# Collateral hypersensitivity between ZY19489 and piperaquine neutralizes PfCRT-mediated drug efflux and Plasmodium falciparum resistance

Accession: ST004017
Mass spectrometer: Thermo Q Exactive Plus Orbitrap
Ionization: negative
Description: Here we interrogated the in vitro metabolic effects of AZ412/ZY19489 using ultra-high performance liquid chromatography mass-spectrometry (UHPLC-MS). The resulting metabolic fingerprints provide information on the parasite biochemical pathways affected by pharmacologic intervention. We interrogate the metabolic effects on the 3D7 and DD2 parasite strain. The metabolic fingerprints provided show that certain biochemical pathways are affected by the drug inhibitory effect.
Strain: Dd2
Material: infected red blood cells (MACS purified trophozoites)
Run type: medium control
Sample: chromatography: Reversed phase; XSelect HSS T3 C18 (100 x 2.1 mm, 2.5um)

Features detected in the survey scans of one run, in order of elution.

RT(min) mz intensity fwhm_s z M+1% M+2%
0.29 114.056 6.5e5 8 - - -
0.77 300.127 1.3e5 29 - - -
0.77 249.978 7.4e4 42 - - -
0.79 158.939 6.6e4 47 - - -
0.81 229.056 8.8e4 4 - - -
0.81 172.994 8.6e4 4 - - -
0.82 187.010 5.7e5 4 1 6 15
0.82 202.026 3.3e5 5 1 16 9
0.82 343.037 9.3e4 4 1 21 29
0.82 188.010 7.2e4 4 - - -
0.83 100.934 8.8e4 52 - - -
0.84 269.013 1.3e5 5 - - -
0.86 283.028 4.6e5 9 1 6 15
0.86 299.006 1.2e5 5 - - -
0.89 141.014 1.6e5 3 - - -
0.89 141.029 1.3e5 2 - - -
0.89 141.004 9.2e4 2 - - -
0.99 141.034 8.8e4 7 - - -
0.99 140.999 8.5e4 5 - - -
1.07 141.005 1.5e5 5 - - -
1.08 141.029 1.8e5 5 - - -
1.09 248.186 2.6e5 49 - - -
1.09 141.004 2.3e5 2 - - -
1.09 340.198 2.0e5 49 1 16 -
1.09 141.034 1.2e5 2 - - -
1.10 141.014 2.5e5 13 - - -
1.10 141.028 2.3e5 2 - - -
1.10 102.056 1.2e5 71 - - -
1.10 130.087 9.5e4 53 - - -
1.14 305.013 7.0e4 11 - - -
1.18 579.064 1.1e5 17 - - -
1.19 619.020 2.4e5 21 - - -
1.19 783.026 1.4e5 14 1 25 -
1.19 209.999 1.3e5 16 - - -
1.19 473.110 7.1e4 11 - - -
1.19 749.033 6.6e4 8 - - -
1.20 731.013 5.0e5 12 1 21 -
1.20 209.004 4.0e5 22 - - -
1.20 497.060 1.3e5 16 1 24 -
1.20 674.038 1.2e5 7 - - -
1.20 649.009 6.5e5 12 1 18 -
1.20 333.054 2.5e5 24 - - -
1.20 701.023 2.4e5 16 1 14 -
1.20 227.101 2.3e5 18 1 10 -
1.20 756.040 2.2e5 13 2 46 -
1.20 181.072 1.5e5 4 - - -
1.20 374.006 1.2e5 13 - - -
1.20 309.104 1.0e5 17 - - -
1.20 151.061 1.0e5 4 - - -
1.20 743.070 9.6e4 11 - - -
1.20 305.014 9.5e4 7 - - -
1.20 661.067 9.3e4 12 - - -
1.20 391.107 8.5e4 16 - - -
1.20 715.540 7.5e4 8 - - -
1.21 455.014 4.1e5 22 - - -
1.21 171.027 1.7e5 4 - - -
1.21 292.003 1.3e5 14 - - -
1.21 157.012 1.3e5 4 - - -
1.21 141.022 6.6e4 12 - - -
1.22 373.010 6.2e5 26 1 11 -
1.22 141.029 3.7e5 2 - - -
1.22 537.016 3.5e5 19 1 15 -
1.22 141.034 1.1e5 8 - - -
1.22 764.027 1.0e5 9 2 65 -
1.22 223.043 7.1e4 3 - - -
1.22 305.061 6.7e4 3 - - -
1.23 156.991 5.7e5 12 - - -
1.23 141.005 2.8e5 5 - - -
1.23 797.544 1.5e5 8 - - -
1.23 723.026 9.9e4 9 - - -
1.23 141.026 8.3e4 4 - - -
1.23 387.039 6.9e4 11 - - -
1.23 140.998 6.8e4 3 - - -
1.24 141.040 7.1e4 9 - - -
1.25 141.034 1.7e5 7 - - -
1.27 213.049 3.7e5 3 - - -
1.27 141.006 1.8e5 5 - - -
1.27 141.000 1.2e5 2 - - -
1.30 251.051 2.5e5 21 - - -
1.30 238.994 2.5e5 12 - - -
1.31 127.996 6.1e5 12 - - -
1.31 171.027 3.2e5 2 - - -
1.31 151.061 2.5e5 2 - - -
1.31 145.098 2.4e5 5 - - -
1.31 157.012 2.3e5 3 - - -
1.31 415.057 1.8e5 18 1 13 -
1.31 155.032 1.2e5 3 - - -
1.31 119.035 1.1e5 4 - - -
1.31 140.778 8.0e4 10 - - -
1.32 365.032 6.6e5 5 1 10 13
1.32 447.035 6.2e5 5 1 14 13
1.32 665.123 5.7e5 3 1 21 -
1.32 295.052 5.1e5 6 1 9 -
1.32 131.082 4.8e5 4 - - -
1.32 268.041 4.4e5 5 - - -
1.32 377.056 4.3e5 5 1 9 -
1.32 747.126 4.0e5 3 1 20 -
1.32 350.045 3.9e5 5 1 9 -
1.32 156.028 3.2e5 6 - - -
1.32 181.072 3.2e5 3 - - -
1.32 432.047 3.0e5 5 - - -
1.32 89.024 3.0e5 6 - - -
1.32 459.059 2.6e5 5 1 14 -
1.32 541.061 2.5e5 5 - - -
1.32 514.050 2.2e5 4 1 16 -
1.32 623.065 1.9e5 4 - - -
1.32 596.054 1.6e5 3 - - -
1.32 318.068 1.4e5 4 - - -
1.32 529.037 1.4e5 5 1 29 -
1.32 320.034 1.4e5 4 - - -
1.32 321.080 1.4e5 5 - - -
1.32 540.066 1.3e5 6 - - -
1.32 238.031 1.2e5 4 - - -
1.32 402.037 1.2e5 4 - - -
1.32 316.249 1.2e5 317 - - -
1.32 121.051 1.2e5 2 - - -
1.32 241.092 1.1e5 4 - - -
1.32 101.024 1.1e5 275 - - -
1.32 174.101 1.1e5 4 - - -
1.32 678.057 1.1e5 3 - - -
1.32 399.323 1.0e5 24 - - -
1.32 787.071 1.0e5 3 - - -
1.32 705.068 1.0e5 3 - - -
1.32 484.040 9.8e4 3 - - -
1.32 611.041 9.6e4 4 - - -
1.32 599.094 9.5e4 3 - - -
1.32 435.087 9.4e4 3 - - -
1.32 323.095 9.2e4 4 - - -
1.32 681.097 8.8e4 3 - - -
1.32 425.005 8.8e4 6 - - -
1.32 763.100 8.4e4 3 - - -
1.32 692.073 8.3e4 5 - - -
1.32 517.090 7.9e4 4 - - -
1.32 330.229 7.7e4 76 - - -
1.32 507.008 7.7e4 6 - - -
1.32 400.071 7.4e4 4 - - -
1.32 281.195 7.2e4 80 - - -
1.32 158.989 7.1e4 6 - - -
1.32 760.061 7.1e4 4 - - -
1.32 271.081 6.9e4 3 - - -
1.33 343.002 1.6e5 6 - - -
1.33 610.070 1.1e5 6 - - -
1.33 353.085 9.0e4 4 - - -
1.33 391.071 7.9e4 6 - - -
1.33 622.070 7.7e4 6 - - -
1.34 104.035 6.5e5 6 - - -
1.34 528.066 1.5e5 6 - - -
1.34 282.207 1.3e5 323 - - -
1.34 300.129 1.2e5 4 - - -
1.34 369.198 9.9e4 4 - - -
1.34 202.026 8.3e4 5 - - -
1.34 533.204 7.6e4 3 - - -
1.34 451.201 7.3e4 3 - - -
1.34 627.018 7.1e4 5 - - -
1.34 284.029 7.0e4 5 - - -
1.34 181.123 6.4e4 320 - - -
1.35 145.062 5.7e5 5 1 6 -
1.35 282.057 5.5e5 5 1 8 -
1.35 239.016 5.2e5 6 1 8 8
1.35 217.003 4.5e5 5 - - -
1.35 364.060 4.0e5 5 1 11 -
1.35 212.165 3.6e5 324 - - -
1.35 214.181 3.4e5 94 1 17 -
1.35 294.057 3.3e5 7 1 10 -
1.35 227.065 3.3e5 6 - - -
1.35 280.192 2.6e5 312 - - -
1.35 299.006 2.6e5 5 - - -
1.35 376.060 2.5e5 7 - - -
1.35 260.998 2.3e5 6 - - -
1.35 446.063 2.3e5 6 1 13 -
1.35 381.010 2.0e5 5 - - -
1.35 326.234 1.7e5 309 - - -
1.35 463.012 1.7e5 5 - - -
1.35 158.118 1.7e5 365 - - -
1.35 111.081 1.7e5 93 - - -
1.35 272.086 1.6e5 4 - - -
1.35 458.063 1.6e5 7 - - -
1.35 113.036 1.5e5 6 - - -
1.35 314.145 1.4e5 4 - - -
1.35 326.306 1.2e5 90 1 23 -
1.35 286.166 1.1e5 92 - - -
1.35 327.140 1.1e5 4 - - -
1.35 270.244 1.1e5 81 - - -
1.35 258.070 1.0e5 4 - - -
1.35 545.015 1.0e5 5 - - -
1.35 185.129 9.9e4 326 - - -
1.35 198.150 9.1e4 79 - - -
1.35 101.061 8.5e4 330 - - -
1.35 208.134 7.8e4 313 - - -
1.35 396.148 7.5e4 4 - - -
1.35 300.254 7.2e4 93 - - -
1.35 326.145 7.1e4 4 - - -
1.35 257.075 6.6e4 4 - - -
1.36 121.029 6.2e5 17 1 9 -
1.36 233.103 4.2e5 288 - - -
1.36 284.259 3.8e5 158 - - -
1.36 172.098 3.2e5 326 1 10 -
1.36 274.202 2.9e5 306 1 16 -
1.36 145.087 2.4e5 344 - - -
1.36 245.075 2.0e5 4 - - -
1.36 173.082 2.0e5 324 - - -
1.36 259.091 1.8e5 4 - - -
1.36 100.040 1.7e5 214 - - -
1.36 342.228 1.4e5 304 1 23 -
1.36 309.068 1.4e5 6 - - -
1.36 298.114 1.3e5 4 - - -
1.36 344.244 1.2e5 312 - - -
1.36 271.091 9.6e4 4 - - -
1.36 289.166 9.5e4 95 - - -
1.36 144.078 8.8e4 3 - - -
1.36 214.145 8.5e4 319 - - -
1.36 342.066 7.2e4 4 - - -
1.36 284.099 6.7e4 6 - - -
1.36 231.060 6.6e4 4 - - -
1.37 288.182 6.5e5 289 1 16 -
1.37 246.042 5.4e5 8 1 7 5
1.37 228.160 2.8e5 329 1 16 -
1.37 416.022 1.9e5 287 - - -
1.37 233.154 1.5e5 337 - - -
1.37 186.113 1.1e5 324 - - -
1.37 129.092 9.6e4 325 - - -
1.37 275.186 9.4e4 302 - - -
1.37 240.160 7.2e4 334 - - -
1.37 284.223 6.6e4 319 - - -
1.38 210.150 2.8e5 304 - - -
1.38 328.045 1.8e5 7 - - -
1.38 410.048 1.3e5 8 - - -
1.38 305.079 6.7e4 4 - - -
1.39 492.051 7.3e4 7 - - -
1.41 246.171 1.9e5 288 - - -
1.41 232.155 7.6e4 79 - - -
1.42 255.096 7.6e4 6 - - -
1.43 141.029 1.2e5 5 - - -
1.45 524.071 2.0e5 8 1 16 -
1.45 251.101 1.4e5 7 - - -
1.46 360.065 5.6e5 8 1 11 -
1.46 442.068 3.1e5 8 1 14 -
1.46 688.078 7.0e4 7 - - -
1.47 606.074 1.2e5 8 1 19 -
1.47 186.052 8.4e4 12 - - -
1.48 333.104 9.1e4 5 - - -
1.48 415.107 7.0e4 7 - - -
1.49 182.043 1.2e5 9 - - -
1.57 121.030 5.1e5 3 - - -
1.63 262.166 1.4e5 213 1 14 -
1.63 302.197 6.8e4 91 - - -
1.65 278.065 1.2e5 3 - - -
1.65 142.124 1.1e5 316 - - -
1.65 201.099 1.1e5 4 - - -
1.65 444.084 7.9e4 2 - - -
1.66 140.108 4.9e5 301 - - -
1.66 322.187 3.2e5 282 - - -
1.66 174.113 2.6e5 300 - - -
1.66 270.171 2.4e5 302 - - -
1.66 362.081 2.4e5 9 1 12 -
1.66 306.192 2.1e5 282 1 20 -
1.66 340.198 1.9e5 281 1 20 7
1.66 85.029 1.1e5 222 - - -
1.66 86.061 1.0e5 221 - - -
1.66 190.108 9.8e4 282 - - -
1.66 156.075 8.5e4 306 - - -
1.66 252.160 8.1e4 318 - - -
1.66 132.066 7.8e4 158 - - -
1.66 285.263 7.6e4 79 - - -
1.66 244.155 7.6e4 301 - - -
1.67 280.078 5.5e5 9 1 9 -
1.67 248.187 2.4e5 281 - - -
1.67 335.123 1.1e5 4 - - -
1.67 250.129 7.9e4 282 - - -
1.67 290.197 7.7e4 285 - - -
1.68 184.059 4.7e5 8 - - -
1.68 312.166 9.5e4 8 - - -
1.68 214.049 9.5e4 6 - - -
1.69 337.136 4.9e5 5 1 12 -
1.69 476.196 1.6e5 5 1 19 -
1.69 233.150 7.8e4 4 - - -
1.69 323.120 6.8e4 6 - - -
1.70 394.193 4.6e5 4 1 16 -
1.70 533.254 1.5e5 4 1 29 -
1.70 170.119 1.1e5 311 - - -
1.70 271.106 8.9e4 4 - - -
1.72 419.139 1.2e5 7 - - -
1.73 266.062 9.3e4 10 - - -
1.78 387.026 1.1e5 16 1 15 -
1.86 291.007 1.2e5 18 - - -
1.87 209.004 1.4e5 18 - - -
1.87 299.006 8.1e4 19 - - -
2.07 216.031 2.1e5 9 1 7 -
2.07 312.050 1.1e5 8 - - -
2.08 274.166 1.4e5 286 1 17 -
2.09 319.077 5.4e5 5 1 11 9
2.09 156.078 3.3e5 6 1 8 -
2.09 297.095 1.4e5 4 - - -
2.10 317.118 7.8e4 4 - - -
2.15 114.056 6.6e5 206 - - -
2.15 150.056 7.2e4 11 - - -
2.19 142.095 7.2e4 318 - - -
2.19 260.186 7.0e4 283 - - -
2.23 234.134 2.4e5 301 - - -
2.34 202.987 7.9e4 25 - - -
2.35 217.003 3.8e5 48 - - -
2.44 170.082 1.8e5 73 - - -
2.44 154.087 1.5e5 318 - - -
2.44 169.087 1.2e5 337 - - -
2.44 219.087 1.1e5 79 - - -
2.44 199.134 1.1e5 331 - - -
2.44 184.098 9.5e4 73 - - -
2.48 155.002 6.5e4 49 - - -
2.49 249.978 1.1e5 45 - - -
2.50 158.939 8.1e4 28 - - -
2.51 300.127 1.5e5 15 1 11 -
2.54 198.075 1.3e5 4 - - -
2.56 212.090 6.3e5 25 1 9 -
2.56 116.928 5.5e5 34 - - -
2.56 288.076 6.9e4 5 - - -
2.56 138.056 6.5e4 7 - - -
2.59 184.134 1.2e5 25 1 15 -
2.59 303.192 7.1e4 306 - - -
2.59 411.271 6.4e4 9 - - -
2.60 226.075 2.1e5 8 1 8 -
2.60 131.084 1.8e5 7 1 8 -
2.60 436.240 1.5e5 8 1 24 -
2.60 576.283 1.3e5 7 1 27 -
2.60 215.065 1.0e5 7 - - -
2.60 299.138 6.6e4 7 - - -
2.62 430.223 9.6e4 8 1 20 -
2.64 130.098 1.7e5 4 - - -
2.64 130.077 1.1e5 2 - - -
2.64 143.046 7.4e4 4 - - -
2.65 130.071 8.1e4 7 - - -
2.67 100.934 8.0e4 123 - - -
2.69 310.138 2.3e5 4 1 10 -
2.71 159.939 7.3e4 7 - - -
2.73 300.127 7.7e4 6 - - -
2.74 217.003 1.9e5 6 - - -
2.74 198.075 1.2e5 8 - - -
2.83 215.065 1.1e5 9 - - -
2.84 226.075 2.4e5 10 1 9 -
2.84 430.223 1.2e5 8 1 17 -
2.84 576.282 8.6e4 7 1 27 -
2.85 436.240 1.4e5 9 1 25 -
2.86 130.098 1.6e5 3 - - -
2.87 130.077 1.2e5 5 - - -
2.91 198.075 8.9e4 4 - - -
2.93 333.143 2.6e5 4 1 13 -
2.93 115.076 9.4e4 338 - - -
2.95 311.161 2.4e5 6 - - -
2.96 276.054 1.0e5 9 - - -
2.98 117.929 8.8e4 185 - - -
2.99 262.069 2.3e5 11 - - -
3.00 163.040 1.1e5 8 - - -
3.00 279.992 6.9e4 7 - - -
3.03 164.035 1.7e5 6 - - -
3.05 349.102 2.2e5 8 1 13 -
3.16 315.081 1.7e5 12 1 12 -
3.20 168.066 1.7e5 8 1 9 -
3.53 160.935 5.3e5 72 - - -
3.53 301.065 3.1e5 17 1 9 -
3.53 228.049 1.6e5 36 - - -
3.53 204.942 8.0e4 28 - - -
3.53 161.935 6.6e4 46 - - -
3.54 159.939 1.4e5 72 - - -
3.54 337.063 6.8e4 9 - - -
3.56 315.081 5.7e5 7 1 11 -
3.56 128.035 3.4e5 9 1 6 -
3.56 102.056 2.5e5 10 1 5 -
3.56 245.971 1.4e5 7 - - -
3.56 293.099 1.1e5 6 - - -
3.56 183.971 7.5e4 7 - - -
3.56 331.046 6.5e4 9 - - -
3.62 168.028 9.8e4 36 - - -
3.76 300.127 7.4e4 21 - - -
3.76 127.001 6.6e4 20 - - -
3.99 143.976 7.2e4 9 - - -
4.00 231.955 1.5e5 9 - - -
4.00 288.053 7.9e4 10 1 18 -
4.02 186.077 1.7e5 9 1 9 -
4.02 114.020 1.4e5 20 - - -
4.02 265.068 8.9e4 8 - - -
4.03 88.040 2.2e5 9 - - -
4.03 142.087 2.2e5 306 1 9 -
4.03 115.004 1.8e5 10 - - -
4.03 436.052 8.0e4 8 - - -
4.03 442.069 7.9e4 9 - - -
4.07 214.033 2.0e5 33 1 7 -
4.10 229.998 7.3e4 31 - - -
4.14 141.056 2.0e5 354 - - -
4.46 127.001 8.5e4 103 - - -
4.47 155.002 8.7e4 108 - - -
4.48 116.928 5.1e5 67 - - -
4.65 219.077 4.7e5 7 1 12 -
5.06 300.127 1.2e5 101 - - -
5.09 217.003 4.0e5 106 - - -
5.15 447.062 7.9e4 7 - - -
5.16 425.081 6.5e5 6 1 12 7
5.19 274.104 7.9e4 11 1 14 -
5.21 136.040 7.4e4 11 - - -
5.22 158.939 9.9e4 108 - - -
5.40 143.071 2.1e5 346 - - -
5.40 213.150 1.3e5 336 - - -
